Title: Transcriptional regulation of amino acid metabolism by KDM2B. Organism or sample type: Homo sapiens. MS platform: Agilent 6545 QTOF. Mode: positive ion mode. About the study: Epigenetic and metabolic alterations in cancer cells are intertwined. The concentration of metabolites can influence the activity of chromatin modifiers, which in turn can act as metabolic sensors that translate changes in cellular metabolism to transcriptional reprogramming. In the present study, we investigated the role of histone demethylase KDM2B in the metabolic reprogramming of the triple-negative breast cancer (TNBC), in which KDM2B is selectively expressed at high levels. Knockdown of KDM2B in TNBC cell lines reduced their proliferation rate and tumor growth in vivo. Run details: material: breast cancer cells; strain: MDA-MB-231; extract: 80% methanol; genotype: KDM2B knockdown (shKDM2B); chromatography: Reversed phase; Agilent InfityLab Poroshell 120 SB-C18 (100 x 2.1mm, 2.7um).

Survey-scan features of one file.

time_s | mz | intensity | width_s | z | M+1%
355 | 129.0908 | 7.5e5 | 6 | - | -
355 | 120.0654 | 1.7e5 | 110 | - | -
355 | 181.0379 | 1.5e5 | 10 | - | -
355 | 217.0964 | 7.4e5 | 4 | - | -
355 | 330.1651 | 1.8e5 | 4 | - | -
356 | 103.1312 | 1.7e5 | 47 | - | -
357 | 247.0740 | 3.0e5 | 5 | - | -
357 | 302.1590 | 2.7e5 | 47 | 1 | 13
358 | 194.1170 | 4.4e5 | 108 | - | -
358 | 218.1382 | 2.6e5 | 90 | - | -
358 | 274.1273 | 1.7e5 | 5 | - | -
358 | 596.9827 | 1.7e5 | 4 | 3 | 78
358 | 601.3341 | 1.6e5 | 6 | 1 | 29
358 | 265.1537 | 1.5e5 | 5 | - | -
358 | 205.1540 | 6.5e5 | 4 | - | -
359 | 457.2527 | 2.5e5 | 5 | 2 | 53
359 | 238.0739 | 1.5e5 | 4 | - | -
360 | 527.1792 | 1.5e5 | 4 | - | -
362 | 166.9847 | 3.6e5 | 251 | - | -
362 | 697.9943 | 2.9e5 | 4 | 3 | 105
362 | 143.1065 | 2.4e5 | 19 | - | -
362 | 94.0416 | 2.1e5 | 4 | - | -
362 | 250.1276 | 2.0e5 | 65 | - | -
362 | 95.0495 | 2.0e5 | 4 | - | -
363 | 225.1227 | 7.8e5 | 4 | 1 | 12
363 | 644.3353 | 1.8e5 | 5 | 1 | 29
363 | 202.0467 | 1.5e5 | 4 | - | -
365 | 292.1749 | 3.6e5 | 138 | 1 | 13
365 | 264.1436 | 3.3e5 | 70 | 1 | 12
366 | 424.1712 | 6.4e5 | 4 | 1 | 24
366 | 103.0867 | 5.6e5 | 10 | - | -
366 | 533.7787 | 3.9e5 | 5 | 2 | 63
366 | 338.1698 | 2.8e5 | 4 | 1 | 18
366 | 158.0962 | 2.3e5 | 103 | - | -
368 | 104.9635 | 2.4e5 | 92 | - | -
368 | 172.0060 | 5.3e5 | 4 | - | -
369 | 354.1756 | 2.6e5 | 4 | 1 | 17
369 | 247.0744 | 1.5e5 | 6 | - | -
370 | 125.0388 | 2.2e5 | 325 | - | -
372 | 295.1642 | 4.9e5 | 4 | 1 | 18
